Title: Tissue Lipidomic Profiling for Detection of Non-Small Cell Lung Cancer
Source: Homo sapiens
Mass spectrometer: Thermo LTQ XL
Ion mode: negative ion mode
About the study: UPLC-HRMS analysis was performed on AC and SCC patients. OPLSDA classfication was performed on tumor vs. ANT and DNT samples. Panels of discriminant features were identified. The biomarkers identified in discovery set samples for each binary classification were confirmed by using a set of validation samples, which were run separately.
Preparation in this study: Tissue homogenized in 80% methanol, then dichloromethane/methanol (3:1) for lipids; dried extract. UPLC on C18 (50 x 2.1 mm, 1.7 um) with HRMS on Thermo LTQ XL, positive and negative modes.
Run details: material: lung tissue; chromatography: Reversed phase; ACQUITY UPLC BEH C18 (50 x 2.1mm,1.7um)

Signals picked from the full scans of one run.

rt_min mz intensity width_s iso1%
7.93 608.5265 9.3e5 21 43
7.93 823.5495 6.4e5 15 -
7.95 812.5453 2.2e7 13 53
7.95 735.5189 2.1e6 12 -
7.95 751.5426 1.4e6 31 -
7.95 871.5712 8.8e5 13 -
7.97 775.5969 2.3e6 29 58
7.97 676.5144 1.1e6 24 42
7.97 799.5494 9.3e5 19 65
8.01 804.5770 3.8e7 25 48
8.01 801.5654 1.0e6 26 -
8.01 872.5700 5.8e5 17 -
8.03 761.5349 6.9e6 13 41
8.03 112.9841 5.0e6 28 -
8.03 698.5137 4.8e6 16 45
8.06 790.5394 3.1e6 17 53
8.08 854.5923 1.2e7 23 54
8.08 725.5328 1.8e6 18 25
8.12 913.5815 1.3e6 15 56
8.14 792.5507 8.0e5 18 52
8.16 112.9841 5.9e6 6 3
8.29 838.5609 7.9e6 21 52
8.29 857.6070 5.6e5 40 -
8.31 112.9842 6.2e6 12 -
8.41 830.5930 2.8e7 22 51
8.43 837.5501 1.3e6 27 -
8.45 833.6016 8.6e5 22 23
8.49 295.0645 1.2e6 32 10
8.51 652.5141 2.0e6 14 47
8.51 792.5799 1.6e6 17 49
8.51 690.5087 7.0e5 22 -
8.55 584.5268 2.6e6 20 38
8.60 863.5663 1.0e7 27 50
8.60 736.5295 2.1e6 27 49
8.66 762.5310 8.0e5 24 38
8.68 840.6130 6.8e5 21 48
8.72 718.5311 8.7e5 31 -
8.74 749.5345 1.1e7 15 -
8.80 716.5244 7.5e6 29 44
8.81 792.5543 9.5e5 14 60
8.81 381.0845 5.5e5 60 24
8.83 766.5402 2.4e7 23 48
8.85 596.5264 6.7e5 21 50
8.87 775.5505 3.2e7 33 49
8.91 762.5662 2.6e6 24 45
8.93 788.5462 5.0e7 36 47
8.95 126.9037 6.5e5 36 -
8.97 788.5777 1.1e6 21 50
8.97 838.5984 7.1e5 20 54
8.99 957.6295 6.0e5 32 -
9.03 792.5812 1.6e6 20 53
9.05 856.6077 2.6e6 22 50
9.10 774.5445 6.0e6 20 -
9.10 112.9842 2.3e6 14 -
9.16 818.5926 8.8e5 22 51
9.18 742.5403 1.5e7 21 46
9.18 750.5447 1.2e7 22 46
9.18 814.5615 1.6e6 51 49
9.18 802.5616 1.0e6 37 51
9.18 192.0223 6.8e5 68 -
9.22 764.5819 4.1e6 21 47
9.30 191.0190 1.1e7 71 -
9.31 790.5976 3.7e6 25 48
9.35 129.0181 5.6e5 178 -
9.39 840.6129 2.0e6 22 54
9.43 112.9842 3.3e6 17 -
9.57 279.0892 9.8e5 87 11
9.62 112.9842 4.1e6 15 -
9.66 792.5517 6.3e5 27 -
9.74 674.5136 8.3e5 28 -
9.74 882.6209 7.7e5 28 -
9.80 768.5553 2.6e6 24 46
9.84 1092.6617 6.5e5 26 60
9.86 750.5460 4.1e7 23 48
9.87 932.6244 1.0e6 41 50
9.87 816.6130 7.2e5 48 57
9.89 700.5298 1.6e7 22 46
9.89 777.5647 4.8e6 29 -
9.93 112.9842 3.1e6 6 -
9.93 730.5396 5.5e5 17 52
9.95 775.9524 5.4e5 17 99
9.99 126.9037 9.0e5 77 -
10.01 112.9842 3.3e6 6 -
10.01 772.5507 9.5e5 24 23
10.17 627.5326 2.4e6 33 44
10.18 806.5927 1.2e7 21 48
10.18 610.5423 6.5e6 20 43
10.18 600.5136 1.6e6 31 41
10.24 753.5637 1.7e6 28 24
10.26 678.5299 3.8e6 24 40
10.28 803.6291 5.5e6 24 52
10.32 112.9842 6.0e6 29 -
10.32 726.5452 4.9e6 41 48
10.40 774.5669 9.2e5 17 -
10.42 832.6085 1.4e7 26 52
10.42 704.5457 9.0e5 23 45
10.44 855.6606 7.7e6 28 54
10.46 794.5713 3.4e6 22 51
10.48 636.5581 1.2e6 27 42
10.49 653.5483 6.6e5 29 40
10.51 829.6449 2.0e6 29 55
10.53 662.5740 7.2e5 27 40
10.63 858.6243 6.0e5 48 53
10.67 705.5798 5.7e5 29 40
10.71 688.5895 9.4e5 35 -
10.71 728.5572 7.9e5 46 47
10.73 112.9842 5.7e6 13 -
10.82 112.9842 6.4e6 8 -
11.06 112.9842 6.2e6 25 -
11.19 744.5564 1.5e7 27 46
11.33 842.5926 1.9e6 31 50
11.47 816.5772 2.6e6 32 49
11.47 843.6607 7.7e5 50 55
11.53 112.9842 5.7e6 12 -
11.68 217.0479 1.1e6 133 8
11.68 875.6869 7.1e5 29 54
11.72 778.5781 4.7e6 25 51
11.72 817.6451 6.2e5 27 48
11.78 112.9842 6.1e6 11 -
11.96 792.6134 8.0e5 28 48
12.23 112.9842 7.5e6 32 -
12.25 370.1404 1.0e6 48 -
12.25 224.8031 7.8e5 47 -
12.27 371.1367 4.1e6 46 14
12.29 404.1048 2.6e6 53 -
12.29 377.0858 1.8e6 48 15
12.35 341.1255 6.8e5 36 -
12.39 455.1022 1.3e6 68 17
12.49 702.5453 6.7e5 32 47
12.65 728.5610 5.0e6 60 49
12.92 295.0647 2.9e6 95 -
13.22 706.5610 5.1e6 12 44
13.28 638.5736 8.1e6 16 40
13.28 730.5757 2.0e6 20 46
13.28 754.5762 1.5e6 20 52
13.28 628.5447 1.4e6 17 43
13.31 831.6609 3.5e7 18 52
13.31 758.5924 1.1e7 14 49
13.31 884.6950 9.7e5 15 36
13.31 990.7108 7.5e5 12 54
13.33 690.6052 3.0e7 12 49
13.33 707.5948 5.6e6 12 47
13.33 776.9601 1.0e6 20 40
13.33 797.6526 8.3e5 15 52
13.33 644.5983 5.7e5 12 41
13.35 680.5761 4.3e6 12 -
13.35 681.5794 4.1e6 11 45
13.35 788.5454 3.9e6 38 47
13.35 655.5638 2.1e6 18 40
13.35 654.5604 1.7e6 10 -
13.35 1016.7267 1.4e6 21 58
13.35 775.5496 1.4e6 27 57
13.35 834.6236 7.0e5 22 57
13.35 772.5125 6.7e5 17 44
13.35 771.6369 6.5e5 16 46
13.35 747.5212 5.6e5 14 62
13.37 857.6767 4.2e7 29 55
13.37 664.5893 1.3e7 11 45
13.37 732.5768 3.8e6 11 46
13.37 883.6920 1.6e6 16 -
13.37 780.5922 1.6e6 26 50
13.37 842.5923 1.1e6 28 -
13.37 830.5917 8.7e5 25 61
13.37 769.6237 8.2e5 9 54
13.39 750.5449 1.6e6 46 52
13.39 777.4620 8.6e5 43 25
13.39 766.5401 6.8e5 29 -
13.39 804.5836 6.6e5 21 48
13.39 925.6636 6.5e5 38 -
13.39 899.6477 5.7e5 22 51
13.41 817.5804 7.2e5 28 -
13.45 844.6497 8.0e5 10 72
13.45 922.6576 5.7e5 7 79
13.47 854.6735 5.6e6 9 55
13.47 798.6026 1.7e6 15 46
13.47 816.5767 1.3e6 30 -
13.47 716.6215 7.3e5 11 -
13.49 828.6579 5.4e6 9 49
13.49 772.5866 2.7e6 10 50
13.49 822.6024 1.5e6 8 54
13.49 818.6294 6.4e5 11 56
13.52 870.6239 4.5e6 14 52
13.52 860.6929 2.9e6 9 27
13.52 637.5894 6.0e5 9 -
13.54 844.6085 2.3e7 10 53
13.54 191.0190 3.0e6 21 6
13.54 834.6787 2.0e6 9 28
13.54 126.9037 1.2e6 21 -
13.54 640.5895 8.6e5 9 44
13.56 871.6928 3.1e6 10 53
13.56 896.6402 1.1e6 11 56
13.56 217.0480 1.0e6 29 9
13.58 710.6321 1.5e6 10 58
13.58 693.6237 8.6e5 9 -
13.60 845.6765 2.1e7 10 51
13.60 668.5763 5.9e5 11 -
13.60 778.6182 5.9e5 9 54
13.62 877.7021 1.5e6 11 59
13.62 126.9037 1.1e6 10 -
13.64 652.5894 2.3e6 9 43
13.64 922.6932 1.4e6 10 61
13.64 165.0399 9.4e5 8 -
13.64 669.5794 7.1e5 8 42
13.64 704.6212 7.1e5 9 49
13.64 720.5770 5.6e5 7 41
13.65 223.0280 1.1e6 9 -
13.65 746.5933 9.9e5 10 51
13.65 695.5952 8.7e5 12 42
13.65 239.0594 7.9e5 8 -
13.65 313.0787 6.8e5 8 -
13.67 678.6051 5.1e6 12 47
13.67 896.6772 7.9e5 10 59
13.69 875.6865 1.7e6 10 61
13.69 832.6198 1.5e6 9 59
13.72 112.9842 3.9e6 9 -
13.72 173.0082 1.4e6 60 -
13.72 898.6909 9.5e5 10 52
13.74 756.5921 2.9e6 10 48
13.74 806.6084 1.7e6 11 48
13.74 782.6079 1.7e6 15 50
13.74 730.5764 1.2e6 10 50
13.74 455.1021 5.5e5 17 16
13.76 1180.7958 3.9e6 9 71
13.76 404.1048 7.3e5 9 16
13.78 842.6737 2.6e6 8 52
13.78 126.9037 1.1e6 23 -
13.78 377.0858 9.2e5 11 14
13.78 874.7020 6.7e5 8 -
13.80 858.6249 1.3e6 9 39
13.80 650.6104 7.1e5 7 49
13.80 676.6259 6.6e5 8 50
13.82 885.7074 3.9e6 8 56
13.82 808.6236 1.4e6 12 57
13.84 774.5267 8.6e5 17 -
13.84 128.0089 6.4e5 126 -
13.86 692.6213 9.9e7 11 49
13.86 760.6081 2.4e7 11 48
13.86 682.5919 6.7e6 10 67
13.86 709.6108 4.8e6 14 44
13.86 646.6139 1.5e6 11 65
13.88 859.6927 1.0e8 10 53
13.88 1018.7424 1.9e6 9 63
13.88 849.6628 9.8e5 15 49
13.88 731.6301 8.3e5 9 54
13.90 666.6053 4.7e7 9 47
13.90 734.5923 1.1e7 8 45
13.90 656.5760 3.0e6 9 42
13.90 718.6367 2.1e6 10 54
13.90 927.6791 1.9e6 16 57
13.90 799.6683 1.8e6 10 48
13.90 872.6837 1.4e6 9 67
13.93 223.0280 1.1e6 7 -
13.93 165.0398 1.0e6 7 -
13.93 620.5984 7.2e5 9 56
13.93 239.0593 6.4e5 8 -
13.95 112.9841 5.2e6 8 -
13.95 698.6307 6.7e5 10 42
13.97 771.6396 8.2e5 10 56
13.97 826.6339 7.0e5 16 56
13.99 800.6182 2.5e6 8 47
14.03 872.6398 8.5e6 12 55
14.03 856.6893 8.5e6 8 54
14.03 191.0190 1.0e6 16 7
14.03 924.6741 6.3e5 8 56
14.05 695.6346 2.2e6 21 26
14.09 669.6243 1.4e6 9 26
14.09 863.7128 6.0e5 11 27
14.11 706.6366 1.8e6 11 52
14.14 873.7083 3.5e6 10 49
14.16 680.6210 1.4e7 9 49
14.16 748.6080 2.6e6 10 46
14.16 697.6111 1.4e6 9 46
14.16 223.0280 1.2e6 8 -
14.16 670.5922 1.2e6 9 48
14.16 712.6480 1.0e6 10 53
14.16 239.0594 8.4e5 8 -
14.16 149.0084 5.8e5 8 -
14.18 165.0398 8.8e5 8 -
14.20 112.9842 6.6e6 11 -
14.20 784.6235 1.1e6 9 52
14.22 810.6389 1.3e6 10 52
14.27 112.9842 7.0e6 13 -
14.29 678.6414 1.1e6 9 48
14.34 720.6520 2.3e6 10 46
14.36 887.7233 2.9e6 9 54
14.36 239.0594 6.9e5 8 -
14.38 694.6372 7.0e7 8 48
14.38 762.6237 9.2e6 14 54
14.38 684.6077 7.5e6 9 46
14.38 711.6265 6.3e6 12 41
14.38 648.6293 1.0e6 8 40
14.38 174.9552 7.4e5 155 -
14.40 776.5430 2.1e6 10 47
14.40 1009.7492 1.3e6 8 60
14.42 828.6495 2.0e6 8 56
14.42 1035.7644 7.7e5 9 57
14.55 697.6545 1.9e6 10 25
14.55 764.6341 1.5e6 21 43
14.61 708.6521 2.1e6 8 47
14.61 776.6391 7.1e5 8 55
14.61 812.6550 6.8e5 9 47
14.65 112.9842 8.9e6 14 -
14.69 985.7491 5.6e5 9 60
14.71 1011.7650 1.1e6 10 66
14.71 1037.7804 6.2e5 10 67
14.73 112.9842 9.1e6 6 -
14.82 722.6678 1.4e6 9 53
14.82 790.6551 6.0e5 8 53
14.92 295.0647 4.0e6 34 10
14.92 455.1022 3.1e6 31 16
14.92 248.9602 6.0e5 17 -
14.94 377.0859 6.6e6 36 14
14.94 404.1048 4.5e6 32 14
14.94 371.1367 4.4e6 51 14
14.94 370.1404 1.2e6 50 -
14.99 217.0480 2.1e6 36 8
14.99 531.1740 5.4e5 37 -
15.01 469.0214 1.9e6 23 15
15.01 1013.7806 5.9e5 8 64
15.09 723.4797 6.2e5 8 100
15.22 191.0190 8.3e5 28 -
15.42 126.9038 4.0e6 23 -
15.69 126.9037 4.6e6 17 -
15.75 531.1739 1.7e6 26 25
15.75 470.0249 1.1e6 28 21
15.77 371.1368 1.2e7 16 14
15.77 370.1404 3.1e6 17 -
15.77 128.0089 1.1e6 97 -
15.77 173.0082 7.7e5 52 8
15.77 279.0893 7.1e5 29 12
15.78 341.1263 5.9e5 15 -
16.04 112.9842 1.4e7 27 -
16.06 172.8293 8.2e5 52 -
16.07 168.8353 1.1e6 57 -
16.09 112.9842 1.4e7 35 -
16.52 115.9194 6.0e5 27 -
16.73 115.9193 7.2e5 6 -
16.77 112.9842 1.4e7 9 -
16.91 112.9842 1.4e7 10 -
17.06 112.9842 1.4e7 7 -
17.26 115.9194 7.5e5 12 -
17.31 112.9842 1.4e7 15 -
17.35 115.9194 7.4e5 7 -
17.47 115.9193 8.2e5 6 -
17.49 112.9842 1.4e7 14 -
17.62 112.9842 1.4e7 9 -
17.64 115.9194 7.9e5 10 -
17.88 112.9842 1.3e7 6 -
